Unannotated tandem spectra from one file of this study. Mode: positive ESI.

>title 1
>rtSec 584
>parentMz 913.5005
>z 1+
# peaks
101.063 = 110;
175.106 = 82;
270.168 = 80;
315.186 = 79;
391.132 = 88;
575.233 = 42;
593.285 = 87;
678.243 = 34;
834.295 = 13;
913.495 = 130;
913.499 = 259;
913.504 = 331;
913.509 = 447;
913.514 = 999

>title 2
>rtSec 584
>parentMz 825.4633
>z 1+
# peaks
133.087 = 339;
134.092 = 184;
142.936 = 345;
156.076 = 467;
203.134 = 205;
619.287 = 168;
626.057 = 78;
675.956 = 184;
753.355 = 72;
806.523 = 34;
823.508 = 171;
823.512 = 78;
823.521 = 227;
825.454 = 548;
825.459 = 426;
825.464 = 999;
825.468 = 330;
825.473 = 277

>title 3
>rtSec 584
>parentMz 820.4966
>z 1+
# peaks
105.069 = 182;
105.070 = 448;
105.072 = 999;
105.075 = 152;
106.074 = 288;
106.075 = 246;
121.068 = 180;
133.087 = 404;
133.089 = 348;
134.092 = 292;
134.093 = 156;
139.080 = 106;
148.088 = 84;
177.115 = 94;
177.117 = 104;
223.116 = 144;
235.152 = 170;
311.164 = 56;
313.183 = 86;
489.796 = 118;
556.346 = 82;
595.003 = 74;
699.373 = 106;
700.423 = 84;
803.474 = 240;
804.482 = 78;
820.490 = 158;
820.495 = 877;
820.499 = 402;
820.504 = 793

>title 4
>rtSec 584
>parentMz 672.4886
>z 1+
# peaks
99.081 = 50;
103.039 = 305;
103.041 = 999;
104.046 = 76;
104.080 = 134;
121.087 = 58;
133.085 = 93;
133.087 = 103;
133.091 = 82;
147.065 = 32;
147.071 = 66;
163.098 = 84;
175.104 = 86;
177.115 = 38;
177.119 = 92;
191.097 = 86;
207.130 = 72;
265.163 = 183;
402.230 = 63;
411.226 = 63;
455.251 = 90;
473.252 = 62;
473.255 = 104;
473.259 = 107;
473.262 = 32;
473.266 = 64;
637.178 = 62;
651.276 = 43;
656.444 = 37;
672.489 = 407;
672.493 = 865;
672.497 = 564

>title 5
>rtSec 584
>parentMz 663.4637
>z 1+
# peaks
133.089 = 111;
393.116 = 67;
460.289 = 31;
661.527 = 39;
663.459 = 351;
663.467 = 249;
663.471 = 999

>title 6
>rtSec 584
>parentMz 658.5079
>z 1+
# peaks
107.075 = 40;
127.150 = 35;
133.089 = 291;
133.092 = 74;
177.113 = 139;
265.163 = 43;
444.189 = 11;
458.761 = 17;
459.157 = 23;
459.276 = 76;
459.286 = 155;
460.289 = 63;
461.290 = 29;
473.266 = 29;
474.260 = 41;
553.070 = 22;
641.485 = 86;
642.498 = 19;
643.520 = 16;
658.515 = 999

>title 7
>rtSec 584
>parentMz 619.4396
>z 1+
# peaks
133.089 = 22;
147.080 = 23;
196.138 = 43;
493.289 = 23;
537.030 = 32;
562.041 = 18;
581.229 = 40;
601.077 = 36;
602.357 = 23;
617.503 = 28;
619.436 = 281;
619.440 = 306;
619.444 = 999;
619.448 = 185

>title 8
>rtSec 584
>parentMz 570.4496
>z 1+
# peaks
95.050 = 68;
99.117 = 80;
105.070 = 101;
127.075 = 80;
133.087 = 151;
177.117 = 76;
221.140 = 48;
329.243 = 92;
345.164 = 35;
345.167 = 73;
347.264 = 61;
371.222 = 85;
371.225 = 118;
371.228 = 602;
371.231 = 396;
371.234 = 322;
371.237 = 168;
372.218 = 54;
372.230 = 70;
372.236 = 78;
372.239 = 57;
372.242 = 54;
373.237 = 88;
373.243 = 73;
375.132 = 41;
391.242 = 109;
455.305 = 42;
489.474 = 45;
511.129 = 67;
553.431 = 73;
553.435 = 141;
553.438 = 102;
554.428 = 50;
554.443 = 42;
570.452 = 174;
570.456 = 999

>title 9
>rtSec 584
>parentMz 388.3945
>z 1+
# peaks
349.183 = 92;
371.322 = 79;
388.390 = 265;
388.393 = 301;
388.396 = 999;
388.399 = 146

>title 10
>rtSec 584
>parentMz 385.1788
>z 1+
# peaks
96.090 = 193;
100.077 = 170;
100.137 = 54;
101.079 = 101;
104.064 = 139;
105.072 = 104;
107.089 = 240;
109.067 = 198;
185.029 = 153;
186.030 = 193;
201.042 = 189;
229.202 = 203;
320.298 = 177;
341.215 = 134;
343.215 = 127;
351.322 = 108;
353.306 = 24;
363.185 = 31;
385.176 = 240;
385.180 = 945;
385.183 = 999

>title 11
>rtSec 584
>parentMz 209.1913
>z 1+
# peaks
95.087 = 186;
96.060 = 188;
97.068 = 191;
111.081 = 365;
139.111 = 122;
209.192 = 999

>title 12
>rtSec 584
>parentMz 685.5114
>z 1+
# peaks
133.089 = 306;
133.092 = 275;
177.132 = 474;
415.258 = 235;
441.273 = 184;
485.301 = 173;
503.285 = 209;
503.300 = 703;
503.307 = 999;
503.314 = 953;
503.317 = 143;
504.311 = 296;
504.314 = 229;
505.326 = 148;
685.510 = 627

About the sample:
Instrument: timsTOF fleX
Study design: Raw timsTOF fleX data were converted to open formats (mzML, imzML) with the TIMSCONVERT workflow to preserve ion mobility data. Samples include extracts from Penicillium atramentosum and Vibrio cholerae, alongside a methanol solvent control.
Sample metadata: method: timsTOF fleX; run type: blank
Dataset: TIMSCONVERT Raw Data LC-TIMS-MS/MS MALDI-TIMS-qTOF-DD MAALDI-TIMS-qTOF-IMS
Tags: timsconvert, penicillium, vibrio cholerae
MassIVE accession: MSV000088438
